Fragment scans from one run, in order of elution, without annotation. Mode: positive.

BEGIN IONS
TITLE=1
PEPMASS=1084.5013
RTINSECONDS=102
129.1019 999
120.0800 857
240.1263 443
716.4340 443
356.1402 439
823.9955 425
110.0708 412
159.0799 410
216.0963 401
698.4023 376
END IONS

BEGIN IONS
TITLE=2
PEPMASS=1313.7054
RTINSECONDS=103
120.0805 999
284.1246 712
136.0734 609
366.1394 552
129.1013 529
186.0777 451
274.0912 443
159.0923 437
204.0837 432
191.1176 399
END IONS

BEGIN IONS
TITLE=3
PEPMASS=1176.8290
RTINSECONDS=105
129.1022 999
120.0794 912
204.0867 647
110.0715 547
366.1363 532
136.0756 500
138.0542 450
159.0905 392
213.0848 385
649.3270 345
END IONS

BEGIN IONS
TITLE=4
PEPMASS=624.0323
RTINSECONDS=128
622.0289 999
540.0045 119
477.9880 52
558.0155 40
393.9695 36
475.9919 30
END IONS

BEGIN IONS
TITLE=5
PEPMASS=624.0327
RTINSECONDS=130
622.0291 999
540.0049 126
477.9881 46
558.0154 35
393.9697 34
475.9933 31
END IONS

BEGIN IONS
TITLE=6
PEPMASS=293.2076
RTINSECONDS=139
115.9636 999
117.9597 970
119.9562 372
247.9674 217
211.9432 206
229.9553 197
116.9588 188
159.0768 175
231.9475 166
158.0805 164
END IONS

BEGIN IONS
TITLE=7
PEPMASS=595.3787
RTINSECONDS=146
595.3781 999
480.5241 45
270.0663 42
543.0316 42
462.3678 41
509.2620 41
548.3483 39
231.1186 39
251.1152 39
274.1320 39
END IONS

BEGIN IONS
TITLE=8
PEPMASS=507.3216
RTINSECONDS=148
507.3235 999
421.2049 163
382.6994 140
243.1138 138
453.7105 133
432.0890 131
156.0833 122
336.3173 119
179.1723 115
298.9838 115
END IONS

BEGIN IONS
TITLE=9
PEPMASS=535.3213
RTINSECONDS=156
535.3250 999
175.0001 128
321.1881 116
508.0806 114
226.9912 112
339.1554 111
278.9748 107
349.2338 107
104.1138 106
268.9471 106
END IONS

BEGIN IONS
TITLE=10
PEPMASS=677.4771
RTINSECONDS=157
677.4768 999
351.2480 426
588.9501 84
186.0746 74
493.3804 67
349.2274 65
233.9133 63
361.0179 60
418.1835 59
516.0059 59
END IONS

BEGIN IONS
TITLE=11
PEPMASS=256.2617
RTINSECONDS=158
256.2622 999
210.8813 249
115.9650 182
157.9755 161
172.1639 152
156.9802 144
202.8660 119
149.0439 107
144.0916 105
149.1320 105
END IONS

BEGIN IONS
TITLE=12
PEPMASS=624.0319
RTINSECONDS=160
622.0289 999
540.0045 127
477.9878 48
558.0146 33
END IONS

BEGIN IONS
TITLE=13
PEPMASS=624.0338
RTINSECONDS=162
622.0299 999
540.0052 136
477.9883 51
558.0153 43
393.9700 33
END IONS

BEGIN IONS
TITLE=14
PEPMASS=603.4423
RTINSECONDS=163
603.4435 999
301.1385 61
288.9336 31
91.0538 26
512.7169 24
154.0755 23
326.8892 23
226.8034 22
322.2374 22
570.2178 22
END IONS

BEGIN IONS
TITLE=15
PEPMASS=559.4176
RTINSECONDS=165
559.4162 999
245.9425 35
510.6799 33
199.0318 32
276.1509 32
403.8632 32
284.2628 32
437.8864 31
370.4502 30
103.9641 29
END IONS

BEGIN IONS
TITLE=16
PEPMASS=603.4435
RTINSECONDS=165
603.4460 999
332.3927 136
292.2033 126
286.8223 108
306.0779 108
361.2986 108
227.9034 105
348.8005 105
581.3741 100
231.2101 98
END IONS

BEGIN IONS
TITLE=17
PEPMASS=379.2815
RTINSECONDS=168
120.9810 999
337.1576 822
174.9983 809
377.2976 809
162.9973 797
151.0289 746
102.9311 734
280.2325 734
242.2813 721
377.2163 721
END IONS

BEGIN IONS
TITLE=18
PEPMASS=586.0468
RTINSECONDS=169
558.0174 999
586.0475 249
559.0176 210
475.9965 186
394.9667 149
482.7689 127
183.0000 125
95.0884 124
151.0757 124
168.0015 111
END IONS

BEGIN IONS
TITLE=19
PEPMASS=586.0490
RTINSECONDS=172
558.0212 999
586.0507 424
475.9928 295
496.0043 185
456.9942 166
476.0505 154
331.9521 147
476.9921 127
218.9791 122
394.9981 122
END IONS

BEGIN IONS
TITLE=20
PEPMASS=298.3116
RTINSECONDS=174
298.3128 999
116.1098 225
115.9635 172
102.0914 125
233.9030 108
230.8866 107
132.0052 102
171.1216 92
149.0965 91
235.9078 91
END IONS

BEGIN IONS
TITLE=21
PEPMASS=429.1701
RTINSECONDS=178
415.1469 999
211.1042 817
152.0871 634
105.9525 582
413.1470 582
176.9905 521
317.2073 521
346.8238 504
357.2476 504
344.7982 495
END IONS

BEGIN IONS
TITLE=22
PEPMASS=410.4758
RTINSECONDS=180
410.4745 999
214.2570 165
264.2671 144
242.2830 122
267.0738 118
215.2553 107
269.1112 107
113.0041 105
219.9084 101
243.2985 94
END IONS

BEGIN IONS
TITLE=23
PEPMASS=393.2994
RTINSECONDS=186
393.3032 999
170.9926 198
185.8921 154
281.1689 154
156.9817 144
184.9897 140
179.0000 139
109.0664 136
350.7841 136
98.9793 135
END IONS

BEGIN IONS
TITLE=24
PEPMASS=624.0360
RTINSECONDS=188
622.0334 999
540.0090 149
477.9913 59
558.0208 51
393.9729 35
475.9968 32
END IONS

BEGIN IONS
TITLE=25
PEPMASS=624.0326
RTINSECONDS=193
622.0287 999
540.0038 120
477.9874 42
558.0161 38
455.9855 31
END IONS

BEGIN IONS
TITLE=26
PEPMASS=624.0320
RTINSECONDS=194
622.0291 999
540.0049 119
477.9872 45
558.0145 37
475.9918 33
END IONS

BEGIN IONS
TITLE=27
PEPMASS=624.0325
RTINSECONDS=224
622.0287 999
540.0046 132
477.9872 59
558.0158 39
393.9691 35
END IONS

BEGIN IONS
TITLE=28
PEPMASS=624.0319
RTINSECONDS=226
622.0293 999
540.0045 121
477.9879 51
558.0153 38
475.9914 32
393.9702 30
END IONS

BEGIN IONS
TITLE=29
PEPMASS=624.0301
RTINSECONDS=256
622.0288 999
540.0047 122
477.9880 46
558.0142 39
393.9683 34
END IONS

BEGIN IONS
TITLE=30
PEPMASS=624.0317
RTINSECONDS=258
622.0289 999
540.0044 123
477.9874 45
558.0145 41
393.9688 33
END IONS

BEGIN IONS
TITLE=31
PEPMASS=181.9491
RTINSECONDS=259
97.9689 999
113.9644 345
141.9569 326
118.9430 220
100.9294 178
111.9715 163
155.9706 96
96.9355 95
95.9702 93
142.9485 85
END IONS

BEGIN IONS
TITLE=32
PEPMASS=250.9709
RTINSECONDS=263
115.9588 999
133.9696 345
113.9619 163
133.9933 90
174.8974 72
170.9566 66
197.8912 66
58.0711 58
114.9665 54
203.9147 53
END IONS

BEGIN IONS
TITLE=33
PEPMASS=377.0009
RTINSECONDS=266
115.9582 999
335.1634 500
278.8417 273
229.9251 256
133.9289 253
373.9728 253
208.8864 251
355.1827 249
254.9230 224
287.9509 209
END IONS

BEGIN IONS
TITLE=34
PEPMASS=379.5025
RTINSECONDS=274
115.9581 999
133.9689 496
355.1924 427
204.8910 419
113.9657 326
311.9488 306
335.1645 280
159.9728 278
269.9308 268
243.9400 261
END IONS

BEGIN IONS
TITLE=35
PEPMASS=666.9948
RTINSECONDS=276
622.0259 999
623.0281 187
540.0012 134
624.0274 78
622.1012 49
477.9881 49
520.0012 44
622.1424 38
558.0137 36
351.9634 35
END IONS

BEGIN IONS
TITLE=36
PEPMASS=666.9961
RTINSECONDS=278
622.0256 999
540.0043 119
623.0255 106
477.9838 83
624.0359 64
602.0177 57
476.0005 40
393.9739 39
455.9810 32
256.0783 31
END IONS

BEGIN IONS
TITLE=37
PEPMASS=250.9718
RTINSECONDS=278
115.9592 999
133.9681 232
113.9629 118
134.9720 104
114.9628 63
150.0695 59
187.0248 52
200.0305 52
185.8522 47
184.9625 45
END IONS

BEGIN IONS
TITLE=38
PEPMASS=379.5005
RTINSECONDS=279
115.9581 999
373.9672 358
287.9487 295
290.9254 272
133.9682 263
222.8974 259
329.9572 215
167.9439 167
218.9890 167
160.9003 150
END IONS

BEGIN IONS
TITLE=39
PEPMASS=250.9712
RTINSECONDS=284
115.9595 999
133.9680 562
113.9660 218
115.9818 180
208.9394 131
116.9632 113
117.9602 105
144.9147 102
184.9711 97
185.8766 91
END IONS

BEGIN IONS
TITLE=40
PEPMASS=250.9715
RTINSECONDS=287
115.9592 999
133.9693 288
113.9664 149
185.9250 103
152.8707 98
114.9626 96
116.9609 92
187.8821 77
151.9774 74
180.9185 71
END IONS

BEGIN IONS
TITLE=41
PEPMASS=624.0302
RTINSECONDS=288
622.0286 999
540.0042 123
477.9866 57
558.0137 46
393.9688 32
475.9901 30
END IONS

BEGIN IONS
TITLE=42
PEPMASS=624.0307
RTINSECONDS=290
622.0284 999
540.0044 119
477.9879 47
558.0142 42
455.9845 31
END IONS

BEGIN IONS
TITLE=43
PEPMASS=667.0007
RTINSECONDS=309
622.0275 999
623.0308 223
540.0076 109
558.0151 45
602.0183 40
582.0192 39
657.4775 37
353.9514 37
594.1857 36
END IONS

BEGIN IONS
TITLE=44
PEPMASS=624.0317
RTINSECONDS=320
622.0289 999
540.0045 114
477.9878 53
558.0142 41
393.9695 31
END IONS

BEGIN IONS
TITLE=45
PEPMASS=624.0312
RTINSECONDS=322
622.0289 999
540.0041 114
477.9875 50
558.0148 40
END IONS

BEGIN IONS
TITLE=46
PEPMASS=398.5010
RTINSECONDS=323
115.9590 999
133.9709 283
311.9496 161
265.9384 149
287.9502 139
116.9602 129
126.9692 127
393.9691 127
229.9196 123
267.9368 122
END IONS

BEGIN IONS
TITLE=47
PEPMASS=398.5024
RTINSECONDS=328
115.9599 999
133.9686 510
247.9303 328
113.9629 255
98.9605 234
331.9500 220
393.9728 212
267.9395 210
117.9578 189
313.9423 182
END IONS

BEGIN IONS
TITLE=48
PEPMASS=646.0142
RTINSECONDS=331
644.0105 999
136.0769 221
442.2088 187
217.1340 163
198.1207 158
304.1636 158
271.1126 149
328.1412 145
369.2065 145
523.0919 145
END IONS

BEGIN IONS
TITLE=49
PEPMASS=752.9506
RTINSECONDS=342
129.1023 999
120.0812 463
143.1154 415
286.1479 352
213.0835 338
101.0727 307
729.9361 273
186.1206 267
172.0741 248
311.2221 242
END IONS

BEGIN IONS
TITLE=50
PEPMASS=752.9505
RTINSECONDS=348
129.1018 999
120.0828 466
159.0904 434
489.2097 342
711.9178 308
446.2144 280
595.3645 280
155.0463 243
357.1746 234
258.1442 218
END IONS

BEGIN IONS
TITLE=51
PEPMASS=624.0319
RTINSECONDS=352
622.0289 999
540.0051 111
477.9881 48
558.0139 40
393.9701 31
END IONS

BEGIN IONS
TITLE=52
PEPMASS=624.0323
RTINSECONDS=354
622.0289 999
540.0048 118
477.9880 46
558.0159 42
393.9689 34
475.9913 33
END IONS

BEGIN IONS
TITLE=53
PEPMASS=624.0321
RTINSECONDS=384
622.0287 999
540.0047 138
477.9881 54
558.0150 45
393.9693 33
END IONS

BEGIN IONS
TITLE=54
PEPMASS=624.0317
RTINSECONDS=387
622.0282 999
540.0035 122
477.9878 47
558.0132 39
END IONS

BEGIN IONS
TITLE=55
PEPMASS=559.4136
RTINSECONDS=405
559.4139 999
279.1507 116
557.4052 114
557.3544 110
177.1232 77
192.0738 77
235.1003 77
260.9459 76
237.9218 75
267.8626 75
END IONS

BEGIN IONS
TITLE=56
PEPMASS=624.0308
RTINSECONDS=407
622.0280 999
540.0037 120
477.9857 48
558.0126 38
475.9910 30
END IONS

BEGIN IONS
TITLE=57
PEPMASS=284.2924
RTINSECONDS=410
284.2939 999
282.2187 263
228.8888 206
192.8703 195
210.8829 183
215.8896 175
222.8622 171
134.0952 156
232.8705 148
202.8689 146
END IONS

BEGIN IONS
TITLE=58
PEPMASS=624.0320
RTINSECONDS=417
622.0283 999
540.0037 113
477.9868 51
558.0150 42
END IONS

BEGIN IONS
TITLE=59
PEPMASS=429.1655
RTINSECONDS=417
415.1524 999
177.0041 981
427.2980 872
284.2047 690
416.1549 672
121.9618 663
321.0810 663
149.0098 608
201.0298 599
311.2837 599
END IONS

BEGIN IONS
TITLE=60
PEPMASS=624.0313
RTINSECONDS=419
622.0286 999
540.0046 127
477.9879 47
558.0148 40
475.9921 33
END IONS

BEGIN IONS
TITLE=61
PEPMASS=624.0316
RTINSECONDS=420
622.0282 999
540.0042 145
477.9868 57
558.0145 45
475.9922 34
393.9692 31
END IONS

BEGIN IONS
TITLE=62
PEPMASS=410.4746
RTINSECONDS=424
410.4737 999
185.0803 178
192.1753 156
111.1189 149
124.9648 140
284.9760 137
341.1169 128
187.1494 122
207.0372 122
316.9452 119
END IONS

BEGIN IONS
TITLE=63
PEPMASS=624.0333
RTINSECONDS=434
622.0289 999
540.0045 148
477.9885 69
558.0161 49
475.9927 42
393.9684 36
END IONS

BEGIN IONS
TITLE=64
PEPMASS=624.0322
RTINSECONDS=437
622.0284 999
540.0049 127
477.9880 56
558.0159 41
393.9700 37
475.9922 33
624.0335 31
END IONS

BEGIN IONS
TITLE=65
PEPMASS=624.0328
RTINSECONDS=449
622.0291 999
540.0057 141
477.9878 61
558.0154 49
475.9925 32
393.9703 31
END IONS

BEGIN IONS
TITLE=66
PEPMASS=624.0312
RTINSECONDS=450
622.0290 999
540.0042 141
477.9893 51
558.0147 46
393.9687 42
455.9861 35
475.9921 31
END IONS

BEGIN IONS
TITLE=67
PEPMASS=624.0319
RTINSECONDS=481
622.0292 999
540.0053 129
477.9874 57
558.0161 42
393.9691 32
475.9919 31
END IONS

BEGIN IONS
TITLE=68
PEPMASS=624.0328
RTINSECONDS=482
622.0288 999
540.0043 121
477.9873 45
558.0148 41
475.9921 32
END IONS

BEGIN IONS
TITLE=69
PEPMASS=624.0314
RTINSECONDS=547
622.0286 999
540.0047 121
477.9869 51
558.0142 42
475.9913 33
393.9680 33
455.9857 31
END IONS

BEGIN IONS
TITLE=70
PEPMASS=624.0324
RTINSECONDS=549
622.0287 999
540.0046 119
477.9872 46
558.0150 45
END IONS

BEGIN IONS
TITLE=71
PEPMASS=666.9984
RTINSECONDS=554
622.0281 999
623.0317 151
540.0008 110
624.0349 93
602.0106 59
477.9832 42
475.9805 41
520.0079 40
557.8427 40
329.9498 39
END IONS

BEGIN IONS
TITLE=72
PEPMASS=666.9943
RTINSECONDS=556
622.0259 999
623.0295 213
540.0079 170
477.9759 100
602.0110 81
519.9987 69
624.0292 60
513.1560 47
224.2533 46
475.9902 45
END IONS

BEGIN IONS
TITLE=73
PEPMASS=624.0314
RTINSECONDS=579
622.0291 999
540.0046 128
477.9881 55
558.0151 53
393.9694 36
END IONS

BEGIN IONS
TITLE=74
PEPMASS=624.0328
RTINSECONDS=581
622.0290 999
540.0046 122
477.9874 48
558.0153 35
475.9930 34
END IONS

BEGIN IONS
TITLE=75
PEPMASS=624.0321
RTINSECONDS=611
622.0295 999
540.0053 143
477.9876 44
558.0149 42
393.9680 34
475.9926 32
END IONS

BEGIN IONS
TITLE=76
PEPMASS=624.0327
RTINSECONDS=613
622.0291 999
540.0047 118
477.9874 47
558.0153 44
393.9688 36
475.9920 31
END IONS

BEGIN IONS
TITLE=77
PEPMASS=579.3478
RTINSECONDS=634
579.3476 999
301.1392 215
303.1464 176
453.2164 100
263.9380 94
261.7241 93
446.1686 93
508.6596 85
249.2105 82
321.2314 82
END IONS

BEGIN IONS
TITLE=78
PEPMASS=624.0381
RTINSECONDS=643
622.0353 999
540.0099 137
477.9924 54
558.0205 52
475.9979 36
393.9732 33
END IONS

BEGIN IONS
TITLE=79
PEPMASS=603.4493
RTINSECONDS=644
603.4474 999
558.0201 103
197.0473 85
301.1399 83
351.2503 81
443.0504 78
301.2015 74
358.2099 73
410.9276 72
555.7667 67
END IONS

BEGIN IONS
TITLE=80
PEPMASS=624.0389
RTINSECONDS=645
622.0350 999
540.0103 131
477.9929 51
558.0204 41
393.9726 33
475.9972 32
END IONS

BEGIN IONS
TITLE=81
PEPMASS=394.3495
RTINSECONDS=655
394.3508 999
134.0974 135
323.2611 96
322.2561 84
184.0810 50
106.0655 45
324.2690 43
199.0068 29
157.0350 27
114.0934 26
END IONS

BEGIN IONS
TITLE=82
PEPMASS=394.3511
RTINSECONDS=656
394.3502 999
134.0984 204
322.2572 31
323.2628 26
135.1008 23
229.1609 22
349.2329 21
324.2656 17
106.0641 16
105.0851 15
END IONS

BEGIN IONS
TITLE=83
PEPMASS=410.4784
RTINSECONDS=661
410.4787 999
327.1577 105
244.2977 102
312.2735 100
243.2952 99
184.8957 96
201.0513 90
242.3041 85
279.9347 85
167.0499 84
END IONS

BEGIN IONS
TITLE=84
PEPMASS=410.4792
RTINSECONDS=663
410.4792 999
214.2566 175
184.0717 136
273.1089 121
124.0902 112
279.9783 94
136.9511 85
407.2901 82
175.0305 79
189.1366 79
END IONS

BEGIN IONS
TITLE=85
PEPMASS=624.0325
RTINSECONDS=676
622.0287 999
540.0057 125
477.9867 52
558.0148 48
END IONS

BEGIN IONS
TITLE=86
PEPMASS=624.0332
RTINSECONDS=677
622.0288 999
540.0052 118
558.0148 45
477.9877 44
393.9689 34
455.9848 32
624.0308 31
END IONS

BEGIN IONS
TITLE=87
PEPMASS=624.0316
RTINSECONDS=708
622.0293 999
540.0051 130
477.9876 50
558.0149 46
475.9927 33
END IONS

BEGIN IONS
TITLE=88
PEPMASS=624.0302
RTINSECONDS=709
622.0288 999
540.0052 130
477.9872 64
558.0145 41
455.9865 31
END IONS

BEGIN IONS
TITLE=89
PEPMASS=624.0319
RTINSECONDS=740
622.0289 999
540.0041 130
477.9873 45
558.0140 40
475.9915 34
END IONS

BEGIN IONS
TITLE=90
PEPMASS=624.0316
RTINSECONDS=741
622.0288 999
540.0037 124
477.9868 49
558.0137 44
393.9691 34
END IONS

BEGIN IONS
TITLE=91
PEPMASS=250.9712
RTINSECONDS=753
115.9590 999
133.9698 463
113.9635 131
134.9691 103
116.9611 87
114.9616 81
149.9917 74
196.9166 69
131.9740 68
172.8765 62
END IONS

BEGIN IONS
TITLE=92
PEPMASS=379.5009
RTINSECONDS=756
115.9587 999
331.2139 249
204.8867 242
243.9471 234
375.9561 232
311.9455 224
247.9359 201
133.9696 186
332.9519 186
245.9363 170
END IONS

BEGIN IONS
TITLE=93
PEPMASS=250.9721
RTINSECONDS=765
115.9588 999
133.9697 285
113.9607 102
116.9638 95
114.9656 93
99.9914 89
184.9650 85
226.9223 77
210.1900 70
177.9177 69
END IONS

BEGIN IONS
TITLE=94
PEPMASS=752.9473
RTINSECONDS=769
729.9310 999
602.0196 602
540.0062 533
709.9230 376
691.9202 340
730.9294 337
731.9276 335
711.9169 296
290.7160 291
373.9703 240
END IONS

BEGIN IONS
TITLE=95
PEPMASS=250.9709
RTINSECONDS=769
115.9590 999
133.9696 628
113.9613 116
193.9324 111
114.9830 87
203.8837 83
116.9786 80
153.8900 79
187.8913 77
228.8579 75
END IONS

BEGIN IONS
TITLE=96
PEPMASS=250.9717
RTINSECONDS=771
115.9587 999
133.9695 362
113.9640 147
131.0850 110
175.8716 92
152.9126 90
92.9697 88
163.8885 87
116.9953 85
158.9238 82
END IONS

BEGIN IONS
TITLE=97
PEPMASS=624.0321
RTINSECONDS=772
622.0287 999
540.0041 105
477.9867 41
558.0137 36
END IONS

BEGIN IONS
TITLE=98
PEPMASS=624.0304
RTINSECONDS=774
622.0284 999
540.0040 122
477.9871 51
558.0146 38
END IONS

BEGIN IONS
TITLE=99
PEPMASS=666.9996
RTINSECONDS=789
622.0250 999
623.0339 193
540.0040 116
602.0180 69
413.9720 58
477.9883 52
624.0331 37
269.9356 34
243.9362 32
END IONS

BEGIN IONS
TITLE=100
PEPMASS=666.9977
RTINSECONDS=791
622.0269 999
623.0281 183
540.0049 152
475.9888 51
582.0178 42
477.9861 41
603.0075 40
602.0196 38
531.6231 37
497.6899 33
END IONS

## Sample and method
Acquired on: maXis
Study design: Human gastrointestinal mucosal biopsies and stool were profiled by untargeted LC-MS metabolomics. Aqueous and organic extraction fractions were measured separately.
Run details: run type: blank; method: aqueous extract, maXis
Study: Human dataset
MassIVE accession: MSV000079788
